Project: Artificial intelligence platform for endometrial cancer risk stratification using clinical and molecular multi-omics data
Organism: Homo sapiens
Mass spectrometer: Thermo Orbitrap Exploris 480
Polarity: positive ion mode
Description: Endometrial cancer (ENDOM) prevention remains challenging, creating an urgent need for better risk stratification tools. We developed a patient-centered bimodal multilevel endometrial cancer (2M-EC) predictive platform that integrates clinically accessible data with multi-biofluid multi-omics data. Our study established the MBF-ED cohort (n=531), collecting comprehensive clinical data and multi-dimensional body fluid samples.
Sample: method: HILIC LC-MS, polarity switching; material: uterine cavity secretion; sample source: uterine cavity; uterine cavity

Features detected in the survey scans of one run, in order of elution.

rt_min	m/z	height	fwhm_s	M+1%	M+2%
5.78	127.032	8.0e5	8	-	-
5.78	270.049	7.8e5	7	-	-
5.78	344.134	7.2e5	6	-	-
5.78	269.056	6.3e5	7	-	-
5.79	248.143	1.6e6	4	-	-
5.79	217.119	9.3e5	10	-	-
5.79	124.039	8.9e5	9	-	-
5.79	248.132	6.0e5	7	-	-
5.81	143.082	3.7e6	13	8	-
5.81	208.118	2.0e6	7	-	-
5.81	98.071	1.9e6	13	-	-
5.81	148.043	1.9e6	9	-	-
5.81	732.547	1.9e6	3	-	-
5.81	417.198	1.9e6	6	17	25
5.81	542.099	1.8e6	7	22	12
5.81	776.573	1.4e6	6	-	-
5.81	176.128	8.6e5	12	-	-
5.82	268.052	7.0e6	7	-	-
5.82	502.106	3.1e6	9	21	7
5.82	497.141	6.8e5	7	-	-
5.83	236.150	1.1e6	7	-	-
5.83	601.320	8.3e5	5	42	-
5.83	190.144	7.9e5	8	-	-
5.83	506.271	7.5e5	5	-	-
5.83	550.297	6.1e5	5	-	-
5.84	397.219	1.3e6	5	19	-
5.86	347.124	2.5e6	5	22	-
5.86	254.108	1.7e6	11	-	-
5.86	600.383	1.5e6	5	37	-
5.86	310.115	5.6e5	3	-	-
5.87	457.169	7.2e6	4	20	8
5.87	147.022	4.5e6	7	6	5
5.87	479.151	4.3e6	5	20	8
5.87	174.087	3.1e6	15	-	-
5.87	253.109	2.3e6	11	-	-
5.87	101.017	1.2e6	7	-	-
5.87	164.082	9.9e5	5	-	-
5.87	256.141	9.4e5	9	-	-
5.87	372.072	7.7e5	5	-	-
5.88	182.093	7.0e6	5	8	-
